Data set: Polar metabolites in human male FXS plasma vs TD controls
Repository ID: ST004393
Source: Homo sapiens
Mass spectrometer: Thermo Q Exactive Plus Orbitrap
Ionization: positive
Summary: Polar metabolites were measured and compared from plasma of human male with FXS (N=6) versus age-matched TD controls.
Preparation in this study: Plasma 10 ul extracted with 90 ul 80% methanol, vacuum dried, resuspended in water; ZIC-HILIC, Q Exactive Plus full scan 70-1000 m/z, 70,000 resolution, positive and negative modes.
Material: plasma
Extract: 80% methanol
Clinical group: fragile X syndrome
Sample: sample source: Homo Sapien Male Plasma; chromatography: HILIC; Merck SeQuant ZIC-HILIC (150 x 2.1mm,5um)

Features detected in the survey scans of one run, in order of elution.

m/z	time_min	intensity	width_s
79.042	15.68	4.3e4	12
133.079	15.70	4.6e4	10
168.113	15.70	4.2e4	13
119.086	15.73	1.1e5	28
193.122	15.73	4.4e4	16
156.102	15.75	4.2e4	10
182.081	15.78	3.7e4	9
182.092	15.80	4.2e4	12
126.103	15.82	2.7e5	35
156.990	15.82	4.0e4	14
74.099	15.85	5.8e4	12
138.091	15.85	5.3e4	19
173.092	15.85	4.7e4	13
195.113	15.97	4.4e4	33
136.076	15.99	5.1e4	12
142.105	15.99	4.8e4	23
148.108	15.99	3.9e4	9
118.091	16.02	5.5e4	14
247.106	16.02	5.4e4	25
375.013	16.02	4.8e4	13
154.097	16.02	4.1e4	19
129.139	16.04	4.5e4	9
168.138	16.04	4.1e4	23
172.169	16.09	4.6e4	6
173.128	16.09	4.1e4	22
94.065	16.11	5.9e4	12
170.081	16.14	4.7e4	19
79.042	16.14	4.4e4	12
657.234	16.14	4.1e4	9
119.086	16.16	1.2e5	16
136.097	16.16	5.1e4	20
123.092	16.16	4.3e4	10
184.108	16.16	3.9e4	14
269.211	16.16	3.8e4	14
147.068	16.19	4.5e4	17
87.056	16.19	4.1e4	12
155.990	16.21	4.6e4	22
152.082	16.21	3.6e4	12
126.103	16.23	2.7e5	16
101.060	16.23	4.2e4	19
120.081	16.26	4.0e4	7
83.050	16.26	3.8e4	10
75.094	16.28	4.9e4	9
375.013	16.28	4.7e4	9
133.079	16.28	4.6e4	28
156.138	16.31	5.1e4	38
151.061	16.31	4.4e4	19
119.085	16.33	1.0e5	6
346.981	16.33	5.7e4	41
239.160	16.33	4.2e4	22
123.060	16.35	4.5e4	10
101.116	16.35	4.1e4	14
